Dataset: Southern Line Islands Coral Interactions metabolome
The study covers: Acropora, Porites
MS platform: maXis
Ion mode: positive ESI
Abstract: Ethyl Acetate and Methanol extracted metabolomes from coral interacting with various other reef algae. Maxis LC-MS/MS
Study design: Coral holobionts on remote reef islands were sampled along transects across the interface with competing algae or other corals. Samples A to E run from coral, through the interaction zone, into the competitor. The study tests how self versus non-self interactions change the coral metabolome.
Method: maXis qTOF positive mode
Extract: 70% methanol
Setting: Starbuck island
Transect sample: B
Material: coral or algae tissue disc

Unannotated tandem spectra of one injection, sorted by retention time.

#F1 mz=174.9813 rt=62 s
113.966=268
115.054=291
116.929=339
116.979=346
118.959=291
120.948=551
122.951=606
128.956=354
136.048=331
136.967=362
138.952=1000
139.950=354
140.960=213
142.988=394
152.959=362
154.932=402
156.963=362
158.972=662

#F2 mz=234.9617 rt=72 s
131.984=368
136.927=278
136.976=338
148.949=293
150.964=338
154.937=338
155.021=271
156.973=323
172.896=301
172.937=286
183.935=346
193.956=331
196.947=256
198.944=180
199.928=1000
213.935=263
216.938=233
232.957=346

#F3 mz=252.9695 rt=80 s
124.986=379
129.068=388
141.952=362
145.061=379
158.924=405
164.934=440
178.908=362
178.994=466
190.949=345
198.926=983
199.933=336
202.975=345
216.939=1000
218.933=405
227.971=362
234.947=914
235.962=440
236.945=457

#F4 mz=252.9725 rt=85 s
122.947=238
134.938=221
136.916=215
136.936=232
144.003=249
149.900=171
170.962=215
180.919=282
184.968=199
198.929=1000
199.930=166
200.925=254
205.111=282
216.938=332
226.957=193
234.089=243
234.943=702
236.944=287

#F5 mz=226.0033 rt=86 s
98.964=248
100.956=255
104.971=400
110.979=283
114.962=386
120.012=400
120.954=1000
120.987=462
138.963=317
139.988=262
145.971=255
146.946=386
156.976=365
174.981=365
178.946=379
184.968=297
204.968=276
207.037=234

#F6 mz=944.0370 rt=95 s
391.285=694
444.792=531
737.633=775
741.512=1000
748.173=694
777.583=816
783.678=735
831.605=633
832.776=1000
870.635=204

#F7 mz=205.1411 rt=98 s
97.952=239
115.965=410
120.947=306
122.013=321
122.075=60
127.003=172
130.982=396
132.941=254
133.980=284
136.990=209
138.964=284
146.958=157
159.014=403
174.982=1000
184.965=202

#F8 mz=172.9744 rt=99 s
104.009=321
106.992=263
113.946=460
115.967=365
116.930=328
116.977=350
128.143=255
129.947=270
133.980=307
134.938=328
135.937=270
138.954=1000
144.049=255
146.026=401
152.950=401
156.961=701
157.020=380
170.965=350

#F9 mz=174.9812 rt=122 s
87.935=215
90.973=215
97.955=256
100.954=354
102.085=226
103.053=220
116.929=164
120.940=313
120.955=261
122.948=559
138.951=1000
140.956=461
146.077=215
150.955=241
156.962=379
157.962=318
158.959=446
163.974=231

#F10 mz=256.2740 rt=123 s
128.955=333
129.068=412
129.891=360
147.048=368
150.962=351
164.916=447
165.898=430
174.961=324
180.071=456
181.927=412
183.910=351
198.918=1000
204.100=342
216.939=324
217.933=412
218.939=377
228.898=342
235.974=447

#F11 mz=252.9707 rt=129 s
112.986=192
133.100=225
133.965=271
154.940=450
166.952=271
180.919=219
181.914=232
186.927=232
198.931=1000
199.922=278
200.934=238
208.925=199
215.154=199
216.934=205
217.924=311
220.991=232
234.949=749
235.278=185

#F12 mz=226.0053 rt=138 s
93.013=496
116.974=398
117.982=407
126.963=354
128.973=283
137.958=460
138.964=434
139.964=310
140.960=442
156.979=363
158.966=310
158.991=319
166.962=310
173.928=442
174.987=1000
184.210=460
192.948=363
209.003=460

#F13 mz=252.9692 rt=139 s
115.963=228
118.040=305
122.108=234
135.059=287
140.915=234
152.910=287
160.900=240
164.924=263
179.989=258
180.922=263
184.965=240
195.901=222
198.925=455
199.936=479
216.937=168
218.936=455
234.948=1000
235.965=216

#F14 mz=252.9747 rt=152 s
96.926=283
150.962=296
155.887=355
163.109=309
165.899=270
169.015=290
176.902=283
180.916=316
193.034=322
197.901=296
198.930=474
213.914=316
216.936=559
218.936=309
224.135=342
230.929=335
231.919=375
234.947=1000

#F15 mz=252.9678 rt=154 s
116.929=236
119.048=298
140.918=209
158.099=183
166.926=257
169.052=215
174.988=251
178.898=162
184.086=183
191.935=466
196.944=173
198.925=403
199.930=167
200.942=167
205.941=241
216.941=225
218.933=183
234.948=1000

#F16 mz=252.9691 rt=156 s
119.044=216
122.870=246
130.948=281
136.978=281
165.943=226
177.909=271
182.935=266
183.911=206
191.943=211
192.915=206
195.921=231
198.916=462
200.926=251
201.945=266
205.051=256
216.940=382
218.927=211
234.945=1000

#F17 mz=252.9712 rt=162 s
105.069=358
135.114=307
143.083=292
156.978=277
161.931=343
184.130=328
184.962=285
185.903=394
185.925=299
189.955=263
196.933=285
198.931=752
199.922=277
200.926=555
213.912=314
216.937=569
218.913=321
234.950=1000

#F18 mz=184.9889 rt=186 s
88.953=302
89.126=310
97.966=293
98.956=379
100.930=354
101.951=431
115.967=354
116.971=586
118.970=276
120.951=388
125.974=431
126.967=1000
128.010=612
128.960=302
138.962=689
141.021=328
145.949=336
171.941=354

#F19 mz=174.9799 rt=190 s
97.957=251
106.067=213
106.961=224
116.927=279
120.952=224
134.941=235
138.825=115
138.950=1000
140.963=137
142.986=262
146.966=104
152.954=306
156.963=623
157.957=240
158.964=229
159.032=55
170.923=164
174.980=290

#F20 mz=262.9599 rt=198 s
59.918=327
98.974=300
111.993=418
120.082=327
125.066=336
136.920=318
138.923=400
144.922=373
172.948=500
173.055=336
181.028=327
200.916=391
201.043=327
204.177=364
216.939=1000
234.952=627
244.936=773
250.097=345

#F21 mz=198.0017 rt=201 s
83.076=293
97.988=195
100.958=276
107.088=333
120.954=224
121.954=276
136.936=184
138.952=1000
140.961=236
152.946=207
156.965=270
158.968=247
159.967=236
169.082=213
173.928=201
174.970=264
175.965=207
176.975=270

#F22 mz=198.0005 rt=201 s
96.949=199
113.940=236
118.963=220
120.949=215
121.971=257
122.943=215
123.960=241
125.893=220
138.953=1000
140.956=283
150.957=215
156.964=948
158.977=251
171.071=236
174.976=319
175.971=199
176.975=241
192.981=644

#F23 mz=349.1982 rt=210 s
120.075=750
121.098=750
129.102=784
151.111=700
172.916=850
180.082=667
192.882=817
200.018=784
205.927=717
224.019=733
247.905=800
251.077=717
253.879=784
254.091=750
264.870=733
277.883=917
294.750=1000
307.857=984

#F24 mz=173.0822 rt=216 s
106.991=309
117.932=331
118.981=367
120.949=1000
128.942=144
132.898=252
134.939=489
138.951=856
138.973=137
144.080=281
156.963=317
157.085=288
157.957=237
160.118=216

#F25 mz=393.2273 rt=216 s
129.102=620
138.040=535
149.024=1000
171.061=606
174.002=549
199.093=647
250.103=789
272.876=789
274.931=592
274.977=647
282.096=634
304.858=718
323.362=535
341.269=592
346.866=521
349.898=718
370.349=690
377.906=620

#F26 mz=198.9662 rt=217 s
106.991=313
116.975=515
119.964=306
120.956=321
129.947=455
130.009=313
137.968=343
138.946=1000
138.962=336
140.960=612
142.988=321
156.933=291
156.962=299
157.965=358
158.961=313
174.976=530
175.979=358
176.980=620

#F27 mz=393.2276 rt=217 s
147.115=466
149.022=1000
181.948=489
199.087=545
212.923=591
222.971=466
257.057=579
268.892=500
294.904=636
296.838=489
306.926=466
309.170=477
326.170=511
331.870=545
336.886=716
342.992=579
346.140=489
351.179=693

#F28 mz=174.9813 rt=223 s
116.930=587
116.975=231
117.067=264
120.938=331
122.943=380
125.992=388
131.073=289
132.087=256
138.951=1000
140.955=372
142.976=83
146.108=165
152.952=281
156.958=421
157.020=91
157.962=397
158.967=248

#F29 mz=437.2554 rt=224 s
137.037=767
159.985=817
181.021=633
208.848=633
234.128=533
243.081=633
272.892=767
287.922=533
297.910=733
305.919=683
311.202=616
326.918=633
326.987=600
342.849=633
355.843=700
362.872=533
395.142=1000
435.220=550

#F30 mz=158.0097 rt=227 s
88.947=622
97.955=549
100.110=451
100.930=488
100.950=329
106.991=537
115.968=1000
116.975=439
117.960=464
118.959=439
120.938=512
132.034=415
134.945=354
136.934=451
137.128=281
140.139=390
140.948=524
154.989=464

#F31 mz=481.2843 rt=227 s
121.107=688
132.082=672
134.047=738
175.125=590
181.112=721
197.126=639
201.013=836
228.835=1000
298.982=983
305.070=541
369.816=836
377.194=869
394.837=787
395.846=574
430.160=885
442.658=574
475.668=705
477.019=574

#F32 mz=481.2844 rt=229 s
150.063=1000
228.131=587
255.111=651
284.125=619
286.860=778
297.103=714
302.012=778
323.136=619
327.923=778
336.813=587
352.834=587
358.906=762
359.249=587
360.249=587
364.185=587
385.833=778
393.435=841
449.211=603

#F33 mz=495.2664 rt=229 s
187.115=830
226.145=736
268.935=641
315.950=755
334.363=943
348.158=849
384.821=1000
398.882=793
408.813=981
409.248=736
409.852=830
416.869=679
430.334=793
435.332=830
437.294=773
439.040=698
463.514=717
493.261=679

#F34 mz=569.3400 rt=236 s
93.069=762
120.080=683
171.071=429
216.112=857
259.138=540
366.120=445
381.812=603
413.992=572
418.793=413
432.793=1000
449.307=714
463.209=587
475.038=587
521.307=714
526.236=508
530.495=731
566.609=397
567.263=508

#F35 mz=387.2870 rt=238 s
61.028=320
113.022=231
135.123=266
145.083=266
146.973=219
166.091=266
187.036=237
188.941=213
205.037=272
205.130=1000
218.159=260
235.736=296
256.866=213
267.937=314
279.098=219
279.175=260
308.350=249
352.939=243

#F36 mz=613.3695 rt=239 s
130.968=1000
178.106=880
230.113=720
262.118=820
332.771=880
369.901=820
397.432=1000
406.013=880
451.492=720
480.255=900
496.312=921
497.301=840
520.808=720
521.504=940
526.150=860
544.292=780
559.648=900
601.040=720

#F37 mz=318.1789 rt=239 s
120.086=380
135.049=500
157.018=413
167.006=478
177.050=446
181.042=543
205.132=1000
206.138=402
225.015=554
246.850=337
247.047=467
251.096=413
266.912=413
277.929=435
279.887=446
280.904=696
289.973=402
297.903=565

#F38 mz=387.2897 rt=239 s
149.024=426
178.117=459
189.037=312
198.927=312
205.130=1000
209.006=402
224.070=328
230.899=303
243.910=394
247.150=344
260.917=312
296.181=394
298.095=303
298.883=361
331.385=451
336.883=303
354.877=328
370.874=377

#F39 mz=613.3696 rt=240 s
169.057=650
186.093=1000
205.094=733
220.113=667
239.787=600
243.118=767
274.047=717
353.126=934
378.374=717
404.162=900
413.264=633
439.019=583
474.792=583
489.295=600
497.714=600
498.807=783
544.310=750
548.027=617

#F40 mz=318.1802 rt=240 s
115.075=266
150.090=350
159.107=308
161.051=280
180.959=308
188.982=336
190.122=343
196.903=294
203.021=336
205.127=1000
214.920=350
258.150=301
264.721=315
264.990=308
293.041=280
298.862=385
306.152=280
316.190=273

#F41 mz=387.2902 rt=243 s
97.996=117
126.097=157
129.102=127
134.938=147
147.031=134
174.898=151
178.117=572
203.066=130
205.131=1000
205.947=110
206.129=258
210.935=141
236.914=184
260.933=114
264.889=134
270.851=144
339.980=127
351.903=127

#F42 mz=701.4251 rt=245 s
173.081=1000
216.926=692
340.108=615
340.241=673
365.112=846
394.185=712
410.795=692
435.838=692
445.405=846
505.327=769
519.405=1000
528.275=846
534.726=904
539.228=712
574.916=750
582.016=635
601.752=846
681.404=808

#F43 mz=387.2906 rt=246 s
178.120=216
205.130=1000
206.133=133
207.133=46

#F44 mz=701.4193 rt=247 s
228.083=821
262.250=536
326.138=714
338.986=910
344.143=643
405.107=750
411.053=589
420.334=1000
435.041=821
442.855=785
473.314=714
510.000=589
526.684=625
540.791=732
544.472=661
586.413=553
604.201=750
638.812=536

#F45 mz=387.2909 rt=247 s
178.119=296
179.124=49
205.130=1000
206.134=122
207.136=42

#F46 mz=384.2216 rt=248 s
156.136=45
178.119=101
183.148=129
205.130=1000

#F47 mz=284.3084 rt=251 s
99.051=305
123.082=517
144.939=322
148.046=313
164.918=339
171.110=331
173.039=322
182.940=347
183.037=424
207.034=508
214.943=373
216.932=347
224.147=1000
224.931=331
225.142=373
227.914=390
238.909=322
265.055=313

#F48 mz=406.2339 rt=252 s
133.086=877
166.094=912
199.109=667
210.049=719
227.068=789
285.889=614
289.904=596
306.908=1000
331.374=596
343.822=631
344.006=667
345.152=631
346.903=667
359.301=667
391.238=614
403.186=772
404.125=789
404.686=684

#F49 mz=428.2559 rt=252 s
99.989=705
101.048=705
113.058=787
144.080=754
282.908=705
291.129=836
306.173=705
323.218=721
329.167=902
332.661=754
339.921=869
361.663=770
364.158=770
378.381=836
380.925=885
390.345=1000
395.771=738
425.212=803

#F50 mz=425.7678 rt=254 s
117.073=966
133.079=914
144.072=741
175.145=983
211.094=776
232.917=776
263.017=879
268.099=1000
269.927=827
285.778=914
303.865=948
325.081=793
326.188=983
327.375=983
368.263=741
370.819=862
375.861=845
399.728=966

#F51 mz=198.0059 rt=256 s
96.937=302
97.965=365
106.991=325
113.961=333
116.978=294
118.917=421
121.039=349
122.956=405
133.959=357
135.941=294
138.956=1000
148.956=389
151.042=389
156.962=619
156.983=325
158.964=333
175.965=317
175.984=381

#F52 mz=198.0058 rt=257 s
87.936=273
98.962=371
100.950=205
105.067=212
106.991=311
114.945=242
120.954=788
129.032=326
135.860=439
138.949=333
140.958=1000
148.990=409
156.959=318
165.020=295
170.210=151
174.975=803
176.977=659
188.976=280

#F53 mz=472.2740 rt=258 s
144.079=754
166.090=1000
208.103=807
213.108=719
294.921=860
304.034=930
327.883=789
352.867=913
362.408=983
363.011=930
384.359=754
384.773=983
385.726=1000
398.233=737
427.834=894
432.817=754
466.208=894
469.747=965

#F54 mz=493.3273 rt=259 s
127.073=736
133.077=849
177.107=849
190.820=906
291.126=680
309.162=698
315.854=868
331.175=736
350.852=698
368.872=793
371.085=962
384.840=717
396.369=868
397.789=830
399.017=1000
424.872=811
451.534=793
459.158=981

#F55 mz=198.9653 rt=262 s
106.987=298
120.953=737
122.948=307
138.916=456
138.960=614
139.953=404
140.946=360
140.961=395
140.988=360
152.949=167
156.081=342
156.966=842
158.967=404
167.900=351
169.078=324
174.975=1000
175.973=474
182.099=254

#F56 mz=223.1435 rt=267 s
101.953=249
104.957=249
109.050=277
112.931=243
117.074=220
120.956=260
130.079=237
138.919=260
138.961=1000
140.961=318
148.946=220
153.048=249
156.969=532
164.939=249
169.049=249
177.000=254
184.962=197
221.118=231

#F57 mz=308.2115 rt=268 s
66.026=226
113.942=221
135.082=426
135.114=274
139.125=237
165.963=163
170.962=216
177.098=174
185.965=200
191.927=268
192.029=221
198.117=189
200.846=179
210.127=1000
218.939=153
238.160=279
248.084=189
272.873=163

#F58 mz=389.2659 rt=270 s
101.060=831
164.926=678
210.883=627
219.871=763
239.137=678
251.882=780
265.963=814
277.107=746
282.016=1000
288.875=746
291.901=933
293.072=797
328.039=644
361.183=797
368.885=644
371.211=576
373.181=746
383.178=576

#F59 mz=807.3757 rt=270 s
226.954=635
337.153=346
526.246=711
622.483=711
632.765=365
639.215=866
662.700=789
676.747=558
678.695=500
693.417=596
697.632=616
734.960=596
760.660=692
771.247=635
803.324=904
804.018=1000
804.848=462
805.452=654

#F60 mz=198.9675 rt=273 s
116.930=285
118.961=265
120.952=563
122.949=285
127.021=238
134.936=258
136.976=265
138.952=530
140.957=232
153.089=292
156.965=1000
158.966=232
171.055=238
173.944=364
174.971=543
175.970=397
176.978=232
184.084=285

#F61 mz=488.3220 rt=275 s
120.077=725
220.127=784
279.111=1000
288.178=725
296.345=1000
311.883=980
312.889=961
338.169=882
345.225=941
354.799=843
371.889=823
375.830=764
386.336=980
410.845=882
422.196=804
428.860=784
429.841=862
447.874=1000

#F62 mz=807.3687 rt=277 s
218.136=218
293.126=257
314.172=282
322.157=218
440.179=228
494.184=1000
496.203=218
563.203=322
564.218=243
579.043=218
643.242=366
656.709=223
660.288=262
778.422=223
780.173=356
783.400=243
803.014=223
805.006=257

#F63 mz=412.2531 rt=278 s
253.068=1000
263.130=695
298.116=848
301.135=712
302.143=932
328.222=678
331.117=678
333.872=848
334.861=932
344.930=712
345.089=831
352.878=915
359.022=746
360.253=695
361.656=797
365.352=712
409.058=763
410.267=746

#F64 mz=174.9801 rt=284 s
92.898=436
100.952=513
106.961=680
120.952=526
125.080=487
129.064=564
131.057=461
138.950=1000
138.984=718
139.948=513
146.966=526
156.959=513
158.974=564

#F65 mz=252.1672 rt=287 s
112.988=364
123.086=295
145.111=288
161.132=280
165.023=341
170.920=311
195.912=371
196.144=356
197.067=356
198.931=455
204.917=341
205.011=311
214.014=424
218.947=311
234.950=1000
235.092=303
238.079=379
243.121=311

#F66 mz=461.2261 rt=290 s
107.959=643
212.143=729
213.141=557
214.229=628
233.159=686
306.902=557
312.943=743
320.056=571
330.133=757
333.378=600
352.169=671
361.119=800
365.360=1000
376.843=657
406.680=757
414.897=757
417.123=900
459.180=614

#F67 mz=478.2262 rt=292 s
91.053=203
120.078=1000
133.085=195
153.047=212
155.125=190
177.047=182
267.144=693
267.184=208
283.138=251
287.142=195
295.144=195
296.098=186
311.138=199
406.947=186
412.293=186
423.830=260
431.221=190
432.790=195

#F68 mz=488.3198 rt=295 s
125.983=393
265.081=393
267.144=350
331.204=407
332.869=493
354.920=400
387.853=357
410.843=386
412.282=379
412.832=357
413.265=722
414.303=507
419.075=364
422.860=371
470.289=1000
485.278=364
485.793=357
486.368=336

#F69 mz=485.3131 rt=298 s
96.046=299
130.114=325
134.110=344
149.123=344
169.052=292
270.121=370
326.123=370
362.371=331
403.058=364
407.188=318
412.284=1000
413.289=506
430.292=649
436.669=416
448.030=305
457.073=318
479.801=364
482.888=305

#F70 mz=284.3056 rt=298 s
64.964=845
102.097=724
117.067=1000
119.085=845
138.937=759
143.991=811
170.106=759
174.974=776
197.932=689
198.086=845
210.092=724
213.138=689
214.147=672
224.149=707
225.119=793
227.134=879
242.253=724
263.902=811

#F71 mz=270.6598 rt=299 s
95.083=891
99.043=927
113.984=764
123.124=1000
170.925=836
184.908=836
185.968=818
188.015=873
197.106=782
204.222=836
223.067=854
223.090=782
224.028=873
229.911=854
244.143=782
244.943=782
253.131=891
255.124=964

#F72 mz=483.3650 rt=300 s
123.124=262
158.077=285
209.122=250
275.132=297
296.208=297
307.139=238
316.197=250
337.246=233
368.868=238
371.882=233
375.877=262
378.324=331
386.039=244
393.166=302
412.281=1000
413.288=244
413.316=349
415.699=314

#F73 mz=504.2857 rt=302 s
222.995=1000
311.890=871
313.203=704
321.157=759
328.150=871
338.913=1000
339.210=722
383.880=704
384.969=778
399.434=815
399.948=685
410.049=833
410.803=889
419.311=704
425.216=982
435.331=815
486.260=796
502.235=722

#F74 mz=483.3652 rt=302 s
133.088=294
159.115=294
195.108=294
205.119=274
227.146=431
229.154=359
247.182=294
252.894=314
319.235=366
337.247=627
370.885=288
371.925=294
372.032=307
396.847=327
412.282=1000
419.865=373
420.232=320
429.223=340
